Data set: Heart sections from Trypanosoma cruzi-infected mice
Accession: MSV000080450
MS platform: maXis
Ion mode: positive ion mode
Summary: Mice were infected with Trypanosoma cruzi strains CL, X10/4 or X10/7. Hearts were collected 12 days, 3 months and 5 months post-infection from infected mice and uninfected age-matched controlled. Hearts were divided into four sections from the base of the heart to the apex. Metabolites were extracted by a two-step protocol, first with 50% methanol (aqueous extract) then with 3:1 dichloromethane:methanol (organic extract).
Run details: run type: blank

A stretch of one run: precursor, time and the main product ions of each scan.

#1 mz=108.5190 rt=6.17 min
mz <- c(84.004, 86.012, 87.005, 88.953, 89.007, 89.906, 89.949, 93.009, 95.011, 96.011, 97.011, 97.956, 102.011, 102.951)
intensity <- c(0.82, 0.26, 0.56, 0.21, 0.24, 0.19, 0.36, 0.32, 0.07, 1.00, 0.24, 0.24, 0.35, 0.21)

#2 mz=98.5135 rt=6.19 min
mz <- c(75.000, 84.005, 87.007, 87.073, 88.103, 89.951, 90.949, 93.009, 95.013, 96.011, 97.010)
intensity <- c(0.47, 0.47, 0.40, 0.04, 0.05, 0.14, 0.45, 0.53, 0.15, 1.00, 0.18)

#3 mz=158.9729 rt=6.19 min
mz <- c(76.933, 89.939, 90.950, 91.958, 95.975, 96.974, 97.975, 98.935, 100.942, 109.958, 110.958, 111.971, 113.984, 116.947, 117.948, 117.965, 118.970, 124.971, 125.961, 129.978, 131.977, 135.957, 136.954, 140.963, 141.957, 148.973, 149.987, 153.959)
intensity <- c(0.09, 0.09, 1.00, 0.13, 0.12, 0.25, 0.16, 0.11, 0.10, 0.08, 0.08, 0.11, 0.11, 0.11, 0.11, 0.15, 0.11, 0.14, 0.29, 0.25, 0.39, 0.30, 0.21, 0.08, 0.15, 0.11, 0.15, 0.11)

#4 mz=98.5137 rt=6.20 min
mz <- c(74.999, 84.004, 87.006, 90.949, 93.010, 96.012, 97.009)
intensity <- c(0.11, 0.62, 0.73, 0.44, 0.28, 1.00, 0.10)

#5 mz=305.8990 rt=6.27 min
mz <- c(76.022, 84.044, 90.947, 97.954, 113.873, 113.966, 142.034, 145.966, 146.999, 149.983, 161.972, 164.985, 177.864, 180.889, 195.872, 197.877, 198.899, 199.897, 208.887, 210.078, 213.889, 214.897, 215.904, 226.899, 231.891, 245.863, 253.879, 281.842)
intensity <- c(0.29, 0.39, 0.22, 0.19, 0.63, 0.27, 0.32, 0.18, 0.20, 0.29, 0.18, 0.18, 0.33, 0.28, 0.27, 0.26, 1.00, 0.24, 0.23, 0.19, 0.22, 0.22, 1.00, 0.72, 0.21, 0.20, 0.67, 0.29)

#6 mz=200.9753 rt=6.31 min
mz <- c(89.942, 90.949, 106.978, 107.953, 108.959, 109.966, 114.951, 114.972, 115.978, 116.977, 119.954, 125.962, 128.950, 130.967, 131.976, 132.960, 133.989, 135.064, 135.947, 136.954, 137.964, 146.963, 148.986, 149.987, 150.980, 153.958, 158.962, 176.973)
intensity <- c(0.12, 1.00, 0.13, 0.17, 0.53, 0.13, 0.25, 0.20, 0.14, 0.23, 0.14, 0.31, 0.21, 0.19, 0.38, 0.74, 0.19, 0.12, 0.23, 0.15, 0.17, 0.54, 0.12, 0.18, 0.30, 0.25, 0.12, 0.12)

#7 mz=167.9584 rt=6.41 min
mz <- c(84.963, 85.931, 90.951, 96.972, 97.007, 102.975, 108.917, 108.958, 113.966, 119.951, 120.952, 120.972, 125.086, 126.967, 129.986, 131.978, 144.981, 146.963, 148.977, 159.970)
intensity <- c(1.00, 0.20, 0.10, 0.12, 0.11, 0.09, 0.10, 0.11, 0.12, 0.08, 0.08, 0.15, 0.19, 0.10, 0.13, 0.49, 0.21, 0.15, 0.46, 0.11)

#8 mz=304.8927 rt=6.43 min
mz <- c(80.052, 90.950, 110.918, 111.871, 114.879, 137.926, 150.056, 164.895, 179.882, 180.890, 190.881, 196.883, 197.889, 198.902, 199.906, 200.875, 211.895, 212.994, 213.887, 214.892, 215.901, 226.896, 229.903, 231.915, 234.872, 235.868, 246.903, 276.908)
intensity <- c(0.18, 0.27, 0.18, 0.30, 0.19, 0.16, 0.16, 0.18, 0.44, 0.58, 0.17, 0.30, 0.52, 1.00, 0.15, 0.17, 0.16, 0.19, 0.83, 0.23, 0.54, 0.90, 0.35, 0.33, 0.18, 0.15, 0.16, 0.25)

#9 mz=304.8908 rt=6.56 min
mz <- c(88.955, 90.947, 108.959, 111.872, 137.039, 142.985, 177.842, 177.865, 179.879, 180.889, 183.899, 191.875, 191.970, 193.878, 195.880, 198.900, 202.968, 204.983, 208.885, 213.890, 214.945, 215.901, 226.896, 228.898, 231.895, 234.890, 280.874, 281.876)
intensity <- c(0.12, 0.21, 0.12, 0.16, 0.12, 0.13, 0.12, 0.28, 0.12, 0.57, 0.14, 0.18, 0.13, 0.13, 0.24, 0.46, 0.14, 0.12, 0.35, 0.26, 0.12, 0.85, 1.00, 0.24, 0.14, 0.12, 0.12, 0.21)

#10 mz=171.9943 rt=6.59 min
mz <- c(75.985, 78.998, 84.962, 85.946, 88.910, 88.954, 89.941, 90.906, 90.949, 106.920, 108.917, 108.957, 112.956, 114.972, 118.910, 120.026, 122.018, 123.970, 124.974, 125.116, 125.963, 130.970, 133.084, 146.975, 148.018, 148.980, 149.984, 150.984)
intensity <- c(0.14, 0.16, 0.21, 0.18, 0.17, 0.79, 0.24, 0.34, 0.30, 0.18, 0.23, 0.19, 0.14, 0.31, 0.15, 0.26, 0.27, 0.16, 0.15, 0.14, 1.00, 0.65, 0.16, 0.15, 0.15, 0.24, 0.17, 0.21)

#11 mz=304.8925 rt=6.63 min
mz <- c(95.053, 108.963, 111.874, 129.875, 142.035, 159.883, 162.878, 173.873, 180.887, 181.898, 190.879, 191.912, 195.873, 197.893, 198.900, 202.974, 213.890, 214.891, 215.900, 226.893, 228.902, 231.898, 245.871, 253.876, 263.864, 270.887, 280.868, 299.886)
intensity <- c(0.11, 0.13, 0.26, 0.15, 0.11, 0.12, 0.11, 0.20, 0.31, 0.13, 0.23, 0.12, 0.12, 0.15, 0.90, 0.14, 0.47, 0.18, 0.23, 1.00, 0.13, 0.25, 0.13, 0.24, 0.15, 0.15, 0.15, 0.12)

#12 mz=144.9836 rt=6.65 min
mz <- c(74.979, 84.960, 96.952, 97.009, 98.950, 99.002, 99.957, 108.959, 117.056, 118.970, 120.021, 121.967, 122.021, 123.971, 131.967, 133.956, 144.986)
intensity <- c(0.04, 0.10, 0.05, 0.10, 0.04, 0.10, 0.07, 0.09, 0.05, 0.04, 0.06, 1.00, 0.14, 0.07, 0.05, 0.04, 0.04)

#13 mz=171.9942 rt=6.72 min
mz <- c(74.973, 88.954, 89.943, 90.905, 91.950, 93.957, 97.012, 99.006, 99.936, 100.093, 104.935, 106.966, 107.952, 108.916, 112.957, 113.954, 116.974, 120.981, 125.962, 130.947, 130.966, 131.933, 131.972, 143.973, 148.978, 149.980, 164.932, 168.926)
intensity <- c(0.13, 0.18, 0.87, 0.15, 0.15, 0.12, 0.41, 0.23, 0.13, 0.16, 0.13, 0.12, 0.62, 0.20, 0.19, 0.13, 0.14, 0.15, 1.00, 0.13, 0.51, 0.31, 0.26, 0.13, 0.77, 0.30, 0.16, 0.16)

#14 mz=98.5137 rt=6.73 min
mz <- c(77.999, 84.100, 85.007, 87.006, 90.918, 90.949, 92.948, 93.011, 96.011, 97.011)
intensity <- c(0.08, 0.08, 0.06, 0.45, 0.05, 0.54, 0.07, 0.19, 1.00, 0.20)

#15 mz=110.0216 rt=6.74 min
mz <- c(74.999, 84.004, 87.006, 90.950, 95.018, 96.011, 97.014, 99.948, 105.016, 105.999)
intensity <- c(0.07, 0.22, 0.86, 0.17, 0.07, 1.00, 0.05, 0.10, 0.43, 0.08)

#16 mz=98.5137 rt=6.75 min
mz <- c(74.996, 78.000, 87.006, 88.957, 90.949, 93.011, 95.019, 96.011)
intensity <- c(0.10, 0.06, 0.51, 0.10, 0.33, 0.06, 0.07, 1.00)

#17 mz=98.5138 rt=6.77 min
mz <- c(77.993, 84.006, 86.009, 87.006, 88.955, 90.949, 95.012, 96.011, 97.012)
intensity <- c(0.05, 0.13, 0.07, 0.71, 0.07, 0.37, 0.06, 1.00, 0.06)

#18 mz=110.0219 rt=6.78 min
mz <- c(78.001, 87.006, 90.947, 93.010, 96.010, 99.949, 105.016)
intensity <- c(0.08, 0.71, 0.06, 0.06, 1.00, 0.06, 0.12)

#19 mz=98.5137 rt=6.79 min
mz <- c(75.001, 84.008, 87.006, 90.949, 95.013, 96.012)
intensity <- c(0.05, 0.05, 0.40, 0.23, 0.13, 1.00)

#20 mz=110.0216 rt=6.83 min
mz <- c(87.006, 90.950, 96.011, 99.951, 105.015)
intensity <- c(0.69, 0.12, 1.00, 0.13, 0.23)

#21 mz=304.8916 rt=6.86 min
mz <- c(90.949, 111.872, 145.877, 164.892, 173.868, 178.889, 180.889, 181.894, 185.961, 189.023, 195.874, 196.887, 197.889, 198.899, 199.902, 202.965, 208.883, 214.898, 215.901, 216.909, 224.898, 226.894, 228.881, 231.892, 235.913, 244.903, 253.881, 256.248)
intensity <- c(0.33, 0.17, 0.14, 0.13, 0.18, 0.15, 0.38, 0.13, 0.12, 0.10, 0.14, 0.19, 0.14, 1.00, 0.11, 0.14, 0.26, 0.40, 0.68, 0.14, 0.11, 0.63, 0.14, 0.19, 0.11, 0.13, 0.32, 0.11)

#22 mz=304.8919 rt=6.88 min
mz <- c(107.954, 129.879, 166.951, 168.920, 180.889, 187.859, 189.882, 195.874, 197.890, 198.898, 200.870, 201.921, 206.903, 208.884, 213.887, 214.889, 215.902, 216.909, 224.931, 226.896, 231.898, 232.904, 241.885, 244.915, 251.951, 253.883, 254.887, 298.876)
intensity <- c(0.16, 0.14, 0.16, 0.17, 0.60, 0.20, 0.16, 0.21, 0.24, 0.42, 0.21, 0.15, 0.15, 0.25, 0.41, 0.26, 0.88, 0.32, 0.17, 1.00, 0.19, 0.15, 0.18, 0.19, 0.17, 0.44, 0.29, 0.15)

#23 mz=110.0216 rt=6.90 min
mz <- c(75.004, 84.006, 87.006, 90.950, 93.011, 95.011, 96.011, 99.950, 105.016)
intensity <- c(0.05, 0.07, 0.84, 0.23, 0.13, 0.15, 1.00, 0.25, 0.20)

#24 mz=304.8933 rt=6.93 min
mz <- c(90.952, 108.960, 113.966, 133.968, 177.865, 179.881, 180.891, 181.896, 189.875, 191.880, 194.837, 195.875, 195.898, 197.891, 198.899, 208.883, 211.892, 213.891, 214.894, 215.901, 226.894, 233.915, 251.864, 252.884, 253.881, 254.886, 258.885, 262.864)
intensity <- c(0.13, 0.15, 0.10, 0.09, 0.13, 0.17, 0.33, 0.11, 0.15, 0.18, 0.09, 0.23, 0.10, 0.14, 0.41, 0.13, 0.12, 0.22, 0.10, 0.22, 1.00, 0.17, 0.09, 0.21, 0.27, 0.18, 0.15, 0.12)

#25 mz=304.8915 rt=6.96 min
mz <- c(90.948, 108.959, 111.870, 145.875, 146.973, 162.879, 164.893, 167.948, 178.922, 180.891, 181.897, 189.872, 195.923, 197.888, 198.897, 207.886, 208.888, 213.887, 215.905, 217.911, 226.894, 227.896, 252.881, 253.880, 263.879, 280.872, 281.870, 299.842)
intensity <- c(0.21, 0.21, 0.19, 0.17, 0.19, 0.16, 0.18, 0.16, 0.20, 1.00, 0.15, 0.25, 0.18, 0.19, 0.99, 0.15, 0.48, 0.72, 0.96, 0.15, 0.67, 0.20, 0.25, 0.49, 0.17, 0.57, 0.18, 0.16)

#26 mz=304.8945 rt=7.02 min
mz <- c(90.952, 108.960, 111.873, 131.977, 161.875, 167.025, 173.868, 179.881, 180.893, 190.876, 195.877, 197.890, 198.903, 199.875, 199.906, 208.892, 213.891, 214.908, 215.905, 217.905, 226.896, 231.902, 232.908, 233.898, 242.879, 244.915, 253.884, 280.870)
intensity <- c(0.73, 0.31, 0.28, 0.12, 0.25, 0.14, 0.14, 0.23, 0.50, 0.26, 0.18, 0.24, 0.74, 0.11, 0.11, 0.32, 0.89, 0.29, 0.52, 0.11, 1.00, 0.48, 0.14, 0.12, 0.11, 0.16, 0.44, 0.23)
